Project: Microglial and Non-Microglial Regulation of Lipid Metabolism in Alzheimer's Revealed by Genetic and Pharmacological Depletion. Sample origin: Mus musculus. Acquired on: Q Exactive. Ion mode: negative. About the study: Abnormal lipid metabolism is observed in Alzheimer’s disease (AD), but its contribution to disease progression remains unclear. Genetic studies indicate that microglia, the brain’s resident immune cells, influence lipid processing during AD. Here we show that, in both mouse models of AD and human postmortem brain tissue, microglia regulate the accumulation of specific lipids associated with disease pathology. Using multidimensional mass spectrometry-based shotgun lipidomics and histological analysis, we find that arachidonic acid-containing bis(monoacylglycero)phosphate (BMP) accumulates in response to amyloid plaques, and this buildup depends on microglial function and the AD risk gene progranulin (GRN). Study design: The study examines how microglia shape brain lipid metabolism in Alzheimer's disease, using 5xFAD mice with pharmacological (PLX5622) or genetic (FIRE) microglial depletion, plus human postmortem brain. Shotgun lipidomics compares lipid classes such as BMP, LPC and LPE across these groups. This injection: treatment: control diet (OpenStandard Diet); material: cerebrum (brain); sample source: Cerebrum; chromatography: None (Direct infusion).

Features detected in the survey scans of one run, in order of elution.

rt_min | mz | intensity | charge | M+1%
0.62 | 564.342 | 2.1e4 | - | -
0.62 | 614.303 | 1.8e4 | - | -
0.63 | 863.562 | 7.1e4 | 1 | 42
0.63 | 737.491 | 6.5e4 | - | -
0.63 | 827.455 | 6.3e4 | 1 | 47
0.63 | 592.404 | 6.1e4 | - | -
0.63 | 832.547 | 6.0e4 | - | -
0.63 | 804.515 | 5.4e4 | - | -
0.63 | 699.494 | 5.3e4 | - | -
0.63 | 812.537 | 5.1e4 | - | -
0.63 | 727.507 | 4.9e4 | - | -
0.63 | 942.805 | 4.7e4 | 1 | 58
0.63 | 723.494 | 4.6e4 | 1 | 46
0.63 | 724.985 | 4.6e4 | - | -
0.63 | 653.461 | 4.4e4 | - | -
0.63 | 593.285 | 4.3e4 | - | -
0.63 | 649.277 | 4.3e4 | 1 | 46
0.63 | 808.547 | 4.3e4 | 1 | 63
0.63 | 728.557 | 4.2e4 | 1 | 49
0.63 | 773.993 | 4.2e4 | - | -
0.63 | 600.510 | 3.9e4 | - | -
0.63 | 860.589 | 3.8e4 | - | -
0.63 | 747.477 | 3.6e4 | 2 | 82
0.63 | 716.520 | 3.3e4 | - | -
0.63 | 655.440 | 3.2e4 | - | -
0.63 | 765.524 | 3.2e4 | - | -
0.63 | 976.926 | 3.1e4 | - | -
0.63 | 689.386 | 3.0e4 | - | -
0.63 | 770.526 | 2.9e4 | - | -
0.63 | 892.615 | 2.8e4 | - | -
0.63 | 727.001 | 2.7e4 | - | -
0.63 | 904.945 | 2.6e4 | - | -
0.63 | 647.347 | 2.4e4 | - | -
0.63 | 581.512 | 2.1e4 | - | -
0.63 | 826.557 | 2.0e4 | - | -
0.63 | 876.586 | 1.9e4 | - | -
0.63 | 948.857 | 1.7e4 | - | -
0.63 | 695.462 | 1.6e4 | - | -
0.64 | 970.936 | 6.9e4 | - | -
0.64 | 879.498 | 6.3e4 | 1 | 33
0.64 | 748.484 | 5.9e4 | 2 | 76
0.64 | 750.498 | 5.7e4 | - | -
0.64 | 852.839 | 5.6e4 | - | -
0.64 | 886.603 | 5.4e4 | 1 | 59
0.64 | 741.380 | 5.4e4 | - | -
0.64 | 773.530 | 5.2e4 | - | -
0.64 | 879.604 | 5.2e4 | - | -
0.64 | 840.528 | 5.1e4 | - | -
0.64 | 664.346 | 5.0e4 | - | -
0.64 | 608.950 | 4.6e4 | 3 | 69
0.64 | 722.450 | 4.6e4 | - | -
0.64 | 938.829 | 4.4e4 | - | -
0.64 | 586.358 | 4.4e4 | - | -
0.64 | 821.542 | 4.4e4 | - | -
0.64 | 735.476 | 4.3e4 | - | -
0.64 | 720.516 | 4.2e4 | - | -
0.64 | 842.587 | 4.2e4 | - | -
0.64 | 802.557 | 4.1e4 | - | -
0.64 | 921.847 | 4.1e4 | - | -
0.64 | 844.640 | 4.0e4 | 1 | 57
0.64 | 551.188 | 4.0e4 | - | -
0.64 | 959.420 | 4.0e4 | - | -
0.64 | 769.500 | 3.9e4 | - | -
0.64 | 824.935 | 3.8e4 | - | -
0.64 | 861.546 | 3.5e4 | 1 | 55
0.64 | 844.559 | 3.4e4 | - | -
0.64 | 760.985 | 3.4e4 | 2 | 149
0.64 | 633.323 | 3.4e4 | - | -
0.64 | 863.607 | 3.3e4 | - | -
0.64 | 588.301 | 3.2e4 | - | -
0.64 | 788.972 | 3.1e4 | - | -
0.64 | 713.491 | 3.1e4 | - | -
0.64 | 943.537 | 3.0e4 | - | -
0.64 | 778.573 | 3.0e4 | - | -
0.64 | 653.306 | 3.0e4 | - | -
0.64 | 772.395 | 3.0e4 | - | -
0.64 | 575.442 | 2.9e4 | - | -
0.64 | 603.271 | 2.9e4 | - | -
0.64 | 681.354 | 2.7e4 | - | -
0.64 | 801.402 | 2.7e4 | - | -
0.64 | 616.369 | 2.6e4 | - | -
0.64 | 918.831 | 2.5e4 | - | -
0.64 | 782.432 | 2.4e4 | - | -
0.64 | 911.556 | 2.3e4 | - | -
0.64 | 638.294 | 2.3e4 | - | -
0.64 | 862.651 | 2.3e4 | - | -
0.64 | 796.445 | 2.3e4 | - | -
0.64 | 701.529 | 2.2e4 | - | -
0.64 | 797.546 | 2.2e4 | - | -
0.64 | 640.294 | 2.2e4 | - | -
0.64 | 795.515 | 2.1e4 | - | -
0.64 | 820.560 | 2.0e4 | - | -
0.64 | 604.252 | 1.9e4 | - | -
0.64 | 647.463 | 1.9e4 | - | -
0.64 | 723.261 | 1.9e4 | - | -
0.64 | 841.499 | 1.8e4 | - | -
0.64 | 814.558 | 5.8e4 | 1 | 53
0.64 | 774.936 | 3.3e4 | - | -
0.64 | 860.635 | 3.3e4 | - | -
0.64 | 727.544 | 3.2e4 | - | -
0.64 | 657.532 | 3.2e4 | - | -
0.64 | 854.494 | 3.2e4 | 1 | 66
0.64 | 768.436 | 3.0e4 | - | -
0.64 | 791.936 | 2.7e4 | - | -
0.64 | 874.928 | 2.7e4 | - | -
0.64 | 683.469 | 2.4e4 | - | -
0.64 | 779.560 | 2.1e4 | - | -
0.64 | 784.985 | 2.0e4 | - | -
0.64 | 692.528 | 2.0e4 | - | -
0.64 | 828.512 | 1.9e4 | - | -
0.64 | 598.358 | 1.9e4 | - | -
0.64 | 571.289 | 1.9e4 | - | -
0.64 | 745.556 | 1.8e4 | - | -
0.64 | 639.461 | 1.4e4 | - | -
0.66 | 772.483 | 3.3e4 | - | -
0.66 | 643.552 | 2.9e4 | - | -
0.66 | 841.531 | 2.5e4 | - | -
0.66 | 817.532 | 2.4e4 | - | -
0.66 | 825.452 | 2.3e4 | - | -
0.66 | 835.621 | 2.1e4 | - | -
0.66 | 988.841 | 2.0e4 | - | -
0.66 | 770.431 | 1.8e4 | - | -
0.66 | 641.474 | 1.5e4 | - | -
0.68 | 870.943 | 2.7e4 | - | -
0.68 | 823.579 | 2.7e4 | - | -
0.69 | 750.934 | 7.1e4 | - | -
0.69 | 891.920 | 7.1e4 | - | -
0.69 | 764.521 | 7.0e4 | - | -
0.69 | 900.923 | 6.6e4 | - | -
0.69 | 808.511 | 6.5e4 | - | -
0.69 | 771.392 | 6.4e4 | - | -
0.69 | 841.923 | 6.1e4 | - | -
0.69 | 817.931 | 5.8e4 | - | -
0.69 | 558.953 | 5.8e4 | - | -
0.69 | 795.441 | 5.7e4 | - | -
0.69 | 739.000 | 5.7e4 | - | -
0.69 | 957.785 | 5.3e4 | - | -
0.69 | 809.430 | 5.3e4 | 1 | 73
0.69 | 613.300 | 5.2e4 | - | -
0.69 | 909.422 | 5.2e4 | 2 | 80
0.69 | 816.529 | 5.1e4 | - | -
0.69 | 734.939 | 5.1e4 | - | -
0.69 | 833.927 | 5.1e4 | 1 | 74
0.69 | 859.426 | 5.1e4 | 2 | 105
0.69 | 820.850 | 5.0e4 | - | -
0.69 | 972.831 | 5.0e4 | - | -
0.69 | 936.935 | 4.9e4 | - | -
0.69 | 601.950 | 4.9e4 | - | -
0.69 | 610.280 | 4.9e4 | - | -
0.69 | 983.916 | 4.9e4 | - | -
0.69 | 783.929 | 4.8e4 | 1 | 74
0.69 | 603.249 | 4.8e4 | - | -
0.69 | 760.439 | 4.5e4 | - | -
0.69 | 591.949 | 4.5e4 | - | -
0.69 | 960.932 | 4.5e4 | - | -
0.69 | 576.446 | 4.5e4 | - | -
0.69 | 786.848 | 4.3e4 | - | -
0.69 | 883.923 | 4.3e4 | - | -
0.69 | 691.525 | 4.3e4 | - | -
0.69 | 736.985 | 4.2e4 | - | -
0.69 | 634.335 | 4.2e4 | - | -
0.69 | 933.920 | 4.1e4 | - | -
0.69 | 977.783 | 4.1e4 | - | -
0.69 | 577.453 | 3.9e4 | - | -
0.69 | 601.320 | 3.9e4 | - | -
0.69 | 581.273 | 3.9e4 | - | -
0.69 | 641.946 | 3.9e4 | - | -
0.69 | 585.451 | 3.7e4 | - | -
0.69 | 759.433 | 3.6e4 | - | -
0.69 | 627.450 | 3.5e4 | - | -
0.69 | 635.447 | 3.5e4 | - | -
0.69 | 992.415 | 3.4e4 | - | -
0.69 | 776.938 | 3.4e4 | - | -
0.69 | 630.265 | 3.3e4 | - | -
0.69 | 876.931 | 3.2e4 | - | -
0.69 | 574.954 | 3.2e4 | - | -
0.69 | 568.450 | 3.2e4 | - | -
0.69 | 833.550 | 3.2e4 | - | -
0.69 | 602.251 | 3.1e4 | - | -
0.69 | 613.278 | 3.1e4 | - | -
0.69 | 924.925 | 3.0e4 | - | -
0.69 | 751.503 | 3.0e4 | - | -
0.69 | 959.922 | 3.0e4 | - | -
0.69 | 667.322 | 3.0e4 | - | -
0.69 | 892.422 | 2.9e4 | - | -
0.69 | 723.476 | 2.9e4 | - | -
0.69 | 907.924 | 2.9e4 | - | -
0.69 | 733.933 | 2.7e4 | - | -
0.69 | 609.452 | 2.7e4 | - | -
0.69 | 758.385 | 2.6e4 | - | -
0.69 | 857.929 | 2.5e4 | - | -
0.69 | 730.951 | 2.4e4 | - | -
0.69 | 608.940 | 2.4e4 | - | -
0.69 | 818.433 | 2.4e4 | - | -
0.69 | 957.921 | 2.2e4 | - | -
0.69 | 751.436 | 2.1e4 | - | -
0.69 | 880.942 | 2.0e4 | - | -
0.69 | 729.526 | 1.8e4 | - | -
0.70 | 843.431 | 6.9e4 | - | -
0.70 | 710.444 | 6.1e4 | - | -
